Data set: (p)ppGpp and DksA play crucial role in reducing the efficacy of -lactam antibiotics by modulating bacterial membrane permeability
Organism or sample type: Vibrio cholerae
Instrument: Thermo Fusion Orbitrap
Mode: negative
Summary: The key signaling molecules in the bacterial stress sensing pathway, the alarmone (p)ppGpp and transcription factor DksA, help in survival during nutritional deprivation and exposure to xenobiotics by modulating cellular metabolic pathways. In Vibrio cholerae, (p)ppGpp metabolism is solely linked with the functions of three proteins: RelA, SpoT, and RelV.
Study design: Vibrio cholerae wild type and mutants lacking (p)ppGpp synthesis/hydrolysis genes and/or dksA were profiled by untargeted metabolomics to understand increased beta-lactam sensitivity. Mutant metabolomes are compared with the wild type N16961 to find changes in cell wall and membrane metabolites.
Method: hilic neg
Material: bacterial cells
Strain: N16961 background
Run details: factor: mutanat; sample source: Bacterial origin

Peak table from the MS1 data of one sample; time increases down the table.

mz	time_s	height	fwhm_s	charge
123.9019	5	4.3e4	13	-
197.8079	8	3.5e4	9	-
195.8108	8	3.1e4	9	-
199.8050	8	1.9e4	9	-
213.0558	8	1.5e4	7	-
434.2662	10	4.7e4	7	1
473.2184	10	4.2e4	9	1
374.2452	10	3.8e4	7	-
125.9287	10	7.8e3	11	-
332.7914	10	5.0e3	7	-
184.8864	14	1.0e4	27	-
187.8609	14	5.8e3	27	-
438.7056	16	5.6e3	11	-
131.0712	16	4.8e3	27	-
158.8466	17	1.3e4	35	-
222.8504	17	1.2e4	30	-
186.8835	17	6.3e3	21	-
498.6621	17	5.4e3	12	-
232.9755	19	5.3e4	37	-
160.8436	19	1.2e4	35	-
218.9598	19	1.0e4	46	-
548.7090	19	5.9e3	35	-
220.8533	21	1.7e4	28	-
188.9717	21	5.2e3	35	-
514.6356	23	5.9e3	35	-
452.7297	23	5.6e3	23	-
382.8725	23	5.2e3	32	-
172.1423	24	5.7e3	18	-
210.9627	24	5.5e3	34	-
267.2332	24	5.2e3	25	-
218.9862	24	5.1e3	27	-
207.1391	24	5.0e3	44	-
202.9604	24	4.7e3	21	-
163.8394	26	5.4e3	43	-
468.2476	26	4.7e3	21	-
390.8150	28	5.6e3	44	-
492.5886	28	5.6e3	35	-
294.8353	28	5.4e3	30	-
328.7493	28	5.2e3	39	-
508.6900	28	4.7e3	16	-
